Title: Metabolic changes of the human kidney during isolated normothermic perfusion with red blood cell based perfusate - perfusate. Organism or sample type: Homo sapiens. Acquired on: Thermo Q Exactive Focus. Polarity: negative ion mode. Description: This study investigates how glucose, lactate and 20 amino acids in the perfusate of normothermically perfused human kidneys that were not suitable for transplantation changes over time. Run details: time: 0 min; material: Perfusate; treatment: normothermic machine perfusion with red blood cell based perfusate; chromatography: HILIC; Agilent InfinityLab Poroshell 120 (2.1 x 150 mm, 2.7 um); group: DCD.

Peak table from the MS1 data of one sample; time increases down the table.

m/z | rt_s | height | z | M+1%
292.926 | 720 | 5.8e4 | - | -
280.388 | 721 | 4.3e4 | - | -
612.757 | 721 | 5.8e4 | - | -
96.960 | 721 | 5.0e4 | - | -
838.347 | 721 | 4.3e4 | - | -
393.856 | 721 | 1.0e5 | - | -
157.087 | 721 | 9.0e4 | - | -
241.217 | 721 | 6.4e4 | - | -
332.083 | 721 | 1.5e5 | - | -
721.823 | 721 | 1.2e5 | - | -
349.099 | 721 | 8.1e4 | - | -
897.782 | 721 | 7.6e4 | - | -
182.093 | 721 | 7.2e4 | - | -
432.300 | 721 | 5.5e4 | - | -
373.905 | 722 | 3.6e4 | - | -
809.802 | 722 | 1.0e5 | - | -
111.000 | 722 | 6.0e4 | - | -
281.248 | 722 | 5.1e4 | - | -
348.000 | 722 | 4.1e4 | - | -
926.323 | 722 | 4.0e4 | - | -
171.102 | 723 | 1.1e5 | - | -
313.355 | 723 | 4.4e4 | - | -
750.368 | 723 | 3.4e4 | - | -
156.895 | 723 | 1.5e5 | - | -
633.842 | 723 | 1.4e5 | - | -
916.760 | 723 | 1.1e5 | - | -
797.888 | 723 | 7.0e4 | - | -
828.780 | 723 | 6.7e4 | - | -
171.139 | 724 | 8.6e4 | - | -
116.071 | 724 | 7.0e4 | - | -
163.024 | 724 | 6.0e4 | - | -
350.738 | 724 | 4.8e4 | - | -
446.026 | 724 | 4.8e4 | - | -
428.102 | 724 | 3.2e4 | - | -
445.793 | 724 | 3.1e4 | - | -
144.111 | 724 | 8.7e4 | - | -
125.900 | 724 | 4.2e4 | - | -
149.071 | 724 | 3.8e4 | - | -
300.928 | 724 | 3.5e4 | - | -
140.986 | 725 | 5.9e4 | - | -
935.739 | 725 | 4.1e4 | - | -
123.021 | 725 | 1.0e5 | - | -
652.821 | 725 | 8.5e4 | - | -
476.857 | 725 | 4.9e4 | - | -
366.043 | 725 | 4.0e4 | - | -
394.872 | 725 | 4.0e4 | - | -
171.139 | 725 | 9.9e4 | - | -
675.960 | 725 | 8.9e4 | - | -
182.093 | 725 | 8.5e4 | - | -
175.023 | 725 | 8.0e4 | - | -
157.087 | 725 | 7.7e4 | - | -
432.300 | 725 | 5.1e4 | - | -
254.370 | 725 | 4.3e4 | - | -
123.989 | 725 | 4.2e4 | - | -
315.253 | 725 | 3.7e4 | - | -
348.000 | 725 | 3.6e4 | - | -
740.801 | 726 | 2.4e5 | 1 | 14
343.321 | 726 | 7.4e4 | - | -
621.929 | 726 | 7.3e4 | - | -
224.095 | 726 | 5.8e4 | - | -
444.795 | 726 | 5.1e4 | - | -
486.853 | 726 | 4.9e4 | - | -
119.001 | 726 | 4.9e4 | - | -
174.900 | 726 | 9.5e4 | - | -
311.352 | 726 | 6.0e4 | - | -
147.066 | 726 | 4.5e4 | - | -
187.107 | 726 | 8.2e4 | - | -
165.040 | 726 | 5.7e4 | - | -
87.045 | 726 | 4.2e4 | - | -
954.713 | 726 | 4.1e4 | - | -
157.087 | 727 | 7.0e4 | - | -
446.027 | 727 | 5.7e4 | - | -
90.027 | 727 | 5.1e4 | - | -
281.248 | 727 | 4.9e4 | - | -
236.971 | 727 | 4.8e4 | - | -
79.957 | 727 | 3.0e4 | - | -
389.880 | 727 | 1.7e5 | - | -
159.102 | 727 | 5.6e4 | - | -
445.793 | 727 | 5.5e4 | - | -
272.062 | 727 | 5.0e4 | - | -
248.973 | 727 | 3.9e4 | - | -
115.007 | 728 | 2.5e5 | - | -
177.964 | 728 | 6.7e4 | - | -
79.966 | 728 | 3.6e4 | - | -
213.916 | 728 | 2.6e5 | - | -
778.756 | 728 | 1.2e5 | - | -
327.839 | 728 | 6.1e4 | - | -
847.758 | 728 | 5.2e4 | - | -
117.056 | 728 | 3.8e4 | - | -
348.103 | 729 | 1.2e5 | - | -
168.050 | 729 | 8.7e4 | - | -
86.974 | 729 | 4.9e4 | - | -
125.900 | 729 | 3.0e4 | - | -
157.087 | 729 | 7.1e4 | - | -
129.092 | 729 | 6.0e4 | - | -
430.832 | 729 | 5.1e4 | - | -
131.071 | 730 | 4.3e4 | - | -
624.776 | 730 | 3.3e4 | - | -
366.044 | 730 | 3.2e4 | - | -
194.946 | 730 | 1.0e5 | - | -
143.071 | 730 | 8.1e4 | - | -
111.020 | 730 | 4.7e4 | - | -
136.991 | 730 | 4.6e4 | - | -
274.931 | 731 | 2.5e5 | - | -
467.046 | 731 | 1.3e5 | - | -
713.914 | 731 | 3.9e4 | - | -
386.051 | 731 | 3.2e4 | - | -
428.830 | 731 | 2.6e5 | - | -
343.820 | 731 | 1.1e5 | - | -
410.844 | 731 | 9.1e4 | - | -
604.794 | 731 | 8.4e4 | - | -
196.895 | 731 | 6.2e4 | - | -
119.069 | 731 | 5.3e4 | - | -
406.876 | 731 | 4.6e4 | - | -
430.298 | 731 | 4.4e4 | - | -
344.319 | 731 | 1.2e5 | - | -
172.901 | 731 | 1.1e5 | - | -
288.083 | 731 | 3.5e4 | - | -
312.868 | 732 | 1.7e5 | - | -
481.987 | 732 | 7.6e4 | - | -
160.967 | 732 | 6.6e4 | - | -
678.705 | 732 | 6.6e4 | - | -
274.938 | 732 | 6.1e4 | - | -
759.779 | 732 | 5.9e4 | - | -
560.776 | 732 | 5.7e4 | - | -
816.711 | 732 | 5.4e4 | - | -
294.894 | 732 | 5.2e4 | - | -
445.793 | 732 | 4.9e4 | - | -
86.974 | 732 | 4.5e4 | - | -
154.966 | 732 | 4.4e4 | - | -
324.852 | 732 | 3.6e4 | - | -
245.015 | 732 | 3.5e4 | - | -
296.881 | 732 | 3.5e4 | - | -
432.301 | 732 | 3.2e4 | - | -
296.873 | 732 | 9.5e4 | - | -
168.050 | 732 | 7.8e4 | - | -
342.316 | 732 | 7.2e4 | - | -
583.818 | 732 | 5.4e4 | - | -
537.953 | 732 | 4.4e4 | - | -
854.666 | 732 | 3.8e4 | - | -
135.045 | 732 | 3.4e4 | - | -
954.713 | 732 | 3.0e4 | - | -
186.077 | 732 | 5.8e4 | - | -
123.989 | 732 | 5.8e4 | - | -
181.071 | 732 | 5.5e4 | - | -
642.749 | 732 | 4.7e4 | - | -
370.865 | 732 | 4.5e4 | - | -
690.775 | 732 | 4.5e4 | - | -
555.152 | 732 | 3.8e4 | - | -
125.900 | 732 | 3.4e4 | - | -
446.027 | 732 | 3.1e4 | - | -
640.751 | 733 | 1.6e5 | - | -
258.918 | 733 | 9.6e4 | - | -
835.843 | 733 | 3.8e4 | - | -
466.786 | 733 | 1.0e5 | - | -
309.899 | 733 | 7.2e4 | - | -
160.968 | 733 | 6.6e4 | - | -
248.889 | 733 | 4.8e4 | - | -
351.100 | 733 | 3.2e4 | - | -
347.999 | 733 | 3.0e4 | - | -
348.844 | 733 | 1.4e5 | - | -
230.913 | 733 | 3.7e4 | - | -
542.052 | 733 | 3.6e4 | - | -
384.055 | 734 | 2.5e5 | 1 | 17
103.003 | 734 | 8.3e4 | - | -
177.964 | 734 | 4.7e4 | - | -
250.144 | 734 | 5.0e4 | - | -
145.050 | 734 | 4.2e4 | - | -
122.024 | 734 | 4.1e4 | - | -
228.004 | 734 | 3.8e4 | - | -
671.798 | 734 | 6.9e4 | - | -
343.322 | 734 | 4.2e4 | - | -
327.839 | 734 | 4.0e4 | - | -
254.370 | 734 | 3.9e4 | - | -
354.924 | 734 | 3.5e4 | - | -
233.880 | 734 | 3.3e4 | - | -
153.991 | 734 | 3.0e4 | - | -
250.868 | 735 | 1.9e5 | - | -
446.073 | 735 | 9.5e4 | - | -
352.944 | 735 | 7.7e4 | - | -
76.979 | 735 | 7.3e4 | - | -
256.966 | 735 | 6.8e4 | - | -
139.000 | 735 | 5.6e4 | - | -
363.297 | 735 | 5.0e4 | - | -
476.857 | 735 | 4.4e4 | - | -
288.083 | 735 | 4.1e4 | - | -
311.892 | 735 | 1.3e5 | - | -
294.903 | 735 | 1.1e5 | - | -
157.042 | 735 | 9.5e4 | - | -
597.974 | 735 | 6.7e4 | - | -
172.958 | 735 | 6.3e4 | - | -
171.006 | 735 | 6.0e4 | - | -
258.944 | 735 | 4.2e4 | - | -
212.995 | 735 | 3.8e4 | - | -
408.866 | 735 | 2.2e5 | - | -
310.934 | 735 | 9.2e4 | - | -
562.765 | 735 | 6.4e4 | - | -
147.066 | 735 | 5.4e4 | - | -
311.352 | 735 | 4.3e4 | - | -
347.002 | 735 | 3.5e4 | - | -
